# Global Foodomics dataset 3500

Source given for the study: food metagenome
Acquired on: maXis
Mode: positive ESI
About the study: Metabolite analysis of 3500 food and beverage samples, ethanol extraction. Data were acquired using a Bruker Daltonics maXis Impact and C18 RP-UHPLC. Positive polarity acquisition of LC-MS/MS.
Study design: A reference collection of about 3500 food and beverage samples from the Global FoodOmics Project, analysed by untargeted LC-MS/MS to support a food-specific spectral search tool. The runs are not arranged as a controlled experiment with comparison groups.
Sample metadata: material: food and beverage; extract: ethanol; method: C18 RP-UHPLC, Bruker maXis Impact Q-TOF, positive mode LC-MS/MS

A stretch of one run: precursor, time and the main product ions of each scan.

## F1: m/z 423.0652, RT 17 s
185.0430	177
203.0535	473
204.0556	27
365.1061	999
366.1096	111
367.1107	24

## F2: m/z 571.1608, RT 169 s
439.1264	45
509.1638	170
510.1620	50
511.1645	42
571.1643	999

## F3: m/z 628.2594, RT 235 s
97.0286	641
106.0294	52
124.0388	115
151.0404	115
153.0189	172
207.0665	63
220.0608	999
221.0635	117
238.0697	197
254.0667	59
256.0802	46
365.1241	108
400.1239	687
401.1277	117

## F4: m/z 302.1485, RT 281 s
120.0807	202
121.0387	93
122.0974	147
134.0934	75
153.0169	89
197.1108	73
200.0793	123
214.1323	205
242.1295	999
243.1302	185
270.1238	513
271.1290	73
286.0413	107
288.1339	134

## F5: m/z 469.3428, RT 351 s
93.0713	63
147.1173	86
175.1232	999
176.1274	115
277.2154	50
466.3144	137
467.3249	51

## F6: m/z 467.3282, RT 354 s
93.0696	38
105.0710	42
107.0861	40
131.0865	47
133.1003	76
145.1016	72
147.1163	66
175.1233	999
176.1261	132
199.1483	55
217.1594	43
235.1701	69
257.1943	42
275.2012	168

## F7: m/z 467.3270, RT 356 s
93.0691	64
107.0883	73
119.0845	40
121.1014	52
145.0991	73
175.1225	999
176.1268	178
199.1475	76
217.1600	65
235.1681	116
257.1905	64
275.2028	84

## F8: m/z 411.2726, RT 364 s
299.1452	52
409.2577	193
411.2723	999

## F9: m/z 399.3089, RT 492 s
175.0172	127
176.0231	19
217.1116	19
231.0810	47
399.3077	999

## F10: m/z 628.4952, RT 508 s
89.0610	301
133.0868	999
177.1125	478
178.1197	102
327.2033	168
371.2303	114
415.2515	784
416.2688	130
628.4940	200

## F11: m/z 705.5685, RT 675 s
155.0706	40
184.0737	999
185.0764	44
355.2856	28
407.3130	38
409.3294	43
449.3166	47
551.5013	59
552.5135	31
573.4935	56
601.5131	29
647.5319	57
705.5632	470

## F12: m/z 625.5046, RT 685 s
393.9711	39
413.9744	31
475.9937	32
477.9903	55
540.0053	128
541.0120	24
558.0168	52
622.0287	999
623.0312	231

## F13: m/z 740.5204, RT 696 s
120.9657	137
164.0078	266
265.2518	109
339.2903	55
577.5181	176
578.5199	88
599.5015	230
600.5084	87
603.5366	999
604.5399	219
673.5427	156
674.5498	62
697.4664	131
740.5127	157

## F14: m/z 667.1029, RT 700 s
651.4320	108
667.1057	999

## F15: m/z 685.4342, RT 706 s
683.4368	9
685.4361	999

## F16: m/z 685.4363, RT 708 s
685.2646	6
685.4358	999

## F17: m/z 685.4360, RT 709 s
685.4362	999

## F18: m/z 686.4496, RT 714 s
671.1106	42
683.4398	43
686.4520	999

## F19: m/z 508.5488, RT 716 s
135.0015	22
256.2631	48
284.2917	22
508.5453	999

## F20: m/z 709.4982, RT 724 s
184.0742	139
641.5123	999
642.5147	416
643.5161	93
690.4612	20
705.7972	83
706.1352	78
706.4757	37
706.5455	23

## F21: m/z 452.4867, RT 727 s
200.2028	56
228.2309	81
452.4837	999

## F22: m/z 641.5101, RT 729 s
337.2730	51
641.5090	999

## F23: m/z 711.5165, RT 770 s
409.3324	33
410.3399	35
603.5363	36
643.5291	999
644.4557	31
644.5292	337
645.5377	105

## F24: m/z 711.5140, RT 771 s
90.9769	28
339.2907	36
409.3348	45
643.5275	999
644.5276	394
645.5317	98
646.5417	34
